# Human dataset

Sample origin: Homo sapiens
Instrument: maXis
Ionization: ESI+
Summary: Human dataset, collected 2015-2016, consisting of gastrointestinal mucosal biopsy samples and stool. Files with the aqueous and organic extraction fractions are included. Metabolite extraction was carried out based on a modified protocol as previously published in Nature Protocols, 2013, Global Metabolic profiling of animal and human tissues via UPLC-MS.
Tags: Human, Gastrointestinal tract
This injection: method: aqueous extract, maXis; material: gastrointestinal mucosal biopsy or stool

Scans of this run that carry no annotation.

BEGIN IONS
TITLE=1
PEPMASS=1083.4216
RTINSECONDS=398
1048.6084 27
1047.5819 36
1047.0944 38
996.5585 38
953.4861 26
889.5374 30
889.0137 35
824.5016 29
824.0012 31
823.5070 33
717.4501 25
716.9462 28
630.9220 24
532.2664 21
485.7562 22
362.1042 23
346.1472 23
344.1833 29
287.0929 30
259.1056 25
242.1461 25
228.1366 28
216.0987 36
172.0698 27
136.0751 37
129.1024 72
121.0841 22
120.0800 100
END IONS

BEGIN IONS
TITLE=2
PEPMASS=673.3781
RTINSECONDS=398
543.2914 26
524.3411 24
384.2220 23
373.1860 31
355.1283 26
334.1521 25
287.0983 30
285.1975 24
240.1361 36
231.1057 25
227.1016 32
216.0966 39
215.1384 42
205.0965 25
205.0726 26
198.0916 32
197.1286 35
187.1422 68
186.1235 47
185.1628 25
181.0539 23
173.1256 42
159.0759 28
155.0874 24
129.1019 98
120.0786 100
102.0563 49
101.0691 24
END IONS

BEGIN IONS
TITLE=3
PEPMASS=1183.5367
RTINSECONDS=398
823.5046 30
692.3887 31
656.8295 32
656.3108 51
624.1197 35
602.3197 30
570.3202 36
484.6773 33
326.0797 30
324.1284 30
284.1201 48
266.1566 35
242.1488 33
239.1170 29
226.1181 36
225.0974 32
199.0748 36
197.1674 33
183.1566 46
183.1123 30
173.1272 31
155.1198 33
141.1033 29
136.0732 80
129.1014 100
120.0814 96
110.0681 59
102.0521 36
END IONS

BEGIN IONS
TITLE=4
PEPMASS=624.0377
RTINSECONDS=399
624.0363 3
622.0337 100
558.0205 5
541.0110 3
540.0098 19
478.9907 1
477.9917 7
475.9965 5
457.9883 1
455.9890 4
415.9765 3
413.9785 2
395.9649 1
393.9718 5
373.9682 1
353.9579 1
351.9621 2
331.9568 2
291.9401 1
289.9448 1
125.9926 1
END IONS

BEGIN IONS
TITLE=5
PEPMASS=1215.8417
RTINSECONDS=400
1076.3873 24
875.4509 25
854.4368 25
804.0795 23
731.1507 34
713.3340 26
684.6074 25
657.1085 24
656.5848 57
656.3507 23
572.2839 32
499.8445 26
347.1729 24
324.1299 33
284.1239 42
212.1127 30
201.1191 25
200.1009 29
185.1324 23
173.1339 33
167.0851 29
159.0762 25
143.1194 35
138.0559 24
136.0773 43
129.1034 65
120.0813 100
110.0706 69
END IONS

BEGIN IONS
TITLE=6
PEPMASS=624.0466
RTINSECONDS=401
624.0509 3
622.0432 100
558.0264 5
541.0172 2
540.0169 17
478.9915 1
477.9991 7
476.0023 4
457.9969 1
455.9963 3
415.9821 2
413.9866 4
395.9756 1
393.9802 5
373.9762 1
353.9627 1
351.9683 2
331.9617 3
311.9580 1
290.9339 2
289.9513 2
269.9398 1
267.9483 1
END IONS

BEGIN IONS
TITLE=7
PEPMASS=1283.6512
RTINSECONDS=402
1269.9376 27
1163.0288 25
1047.6141 40
913.1968 26
912.4958 35
875.4836 25
875.1425 36
842.1208 24
824.0344 37
731.1354 27
685.1031 35
684.6284 29
656.3701 43
631.3474 25
607.9832 29
603.0771 33
356.1523 26
284.1329 68
244.1147 25
244.0929 28
243.1161 27
201.1210 37
173.1321 32
136.0791 38
129.1056 83
120.0832 100
110.0739 26
101.0744 33
END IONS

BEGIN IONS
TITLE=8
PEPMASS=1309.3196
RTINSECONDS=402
935.5894 32
813.4551 52
812.7728 33
812.4562 32
647.3193 37
629.1127 32
502.2291 35
500.2395 41
378.1780 32
312.1543 39
285.1251 36
270.1803 38
254.1217 36
226.1630 55
213.0887 34
211.1449 39
203.1022 34
171.1153 33
170.0631 32
167.0812 45
159.0938 100
157.0927 34
136.0780 49
130.1038 40
130.0672 48
129.1028 79
120.0821 59
110.0711 42
END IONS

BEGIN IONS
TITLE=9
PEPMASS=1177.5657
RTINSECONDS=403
1104.1469 21
1047.6083 24
1047.1156 40
889.0420 21
824.0229 26
716.4420 29
712.3275 21
698.4003 25
692.7223 21
656.3770 19
397.1760 19
371.2205 24
285.1289 23
259.1082 30
242.1536 24
226.1538 21
216.1382 23
213.1636 24
204.0887 25
201.1303 27
200.1033 25
186.1225 26
173.1304 23
136.0766 27
130.0528 21
129.1040 100
120.0821 66
110.0696 19
END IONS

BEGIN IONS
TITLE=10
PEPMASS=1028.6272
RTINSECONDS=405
812.7614 53
756.3785 29
653.3166 30
456.2417 31
420.2033 33
403.1800 28
360.1778 29
355.1584 32
300.1170 33
288.1568 28
251.1041 34
237.1228 43
229.1191 33
227.1040 34
209.1436 32
201.1197 29
185.0965 30
183.1459 36
169.1305 36
159.0925 84
157.0976 31
136.0744 59
130.0661 45
129.1017 87
120.0792 100
114.0517 31
110.0707 57
101.0761 33
END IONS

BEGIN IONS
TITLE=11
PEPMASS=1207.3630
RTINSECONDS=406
913.4801 39
765.9630 26
730.8891 34
685.3381 35
656.8591 60
631.8206 31
627.3145 27
581.2847 38
445.2653 26
324.1292 29
284.1222 32
244.0950 44
240.1055 34
235.1070 29
229.0813 29
227.0979 26
223.1032 27
200.1391 26
200.1055 31
189.1216 31
183.1145 30
181.1005 32
136.0749 51
132.1015 26
129.1016 79
120.0784 100
115.0863 28
110.0704 37
END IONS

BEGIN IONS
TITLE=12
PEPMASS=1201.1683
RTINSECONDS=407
804.4067 32
656.3411 33
500.2363 39
470.2054 43
357.1393 57
355.1996 42
284.1228 44
272.1315 31
254.1154 37
246.1083 44
244.0923 80
240.1023 33
231.1002 35
229.0832 43
226.1553 45
201.1219 33
200.1326 36
183.1494 34
173.1237 38
167.0817 36
159.0956 53
157.1384 43
141.1042 33
136.0753 51
130.0637 48
129.1024 100
120.0814 46
110.0730 36
END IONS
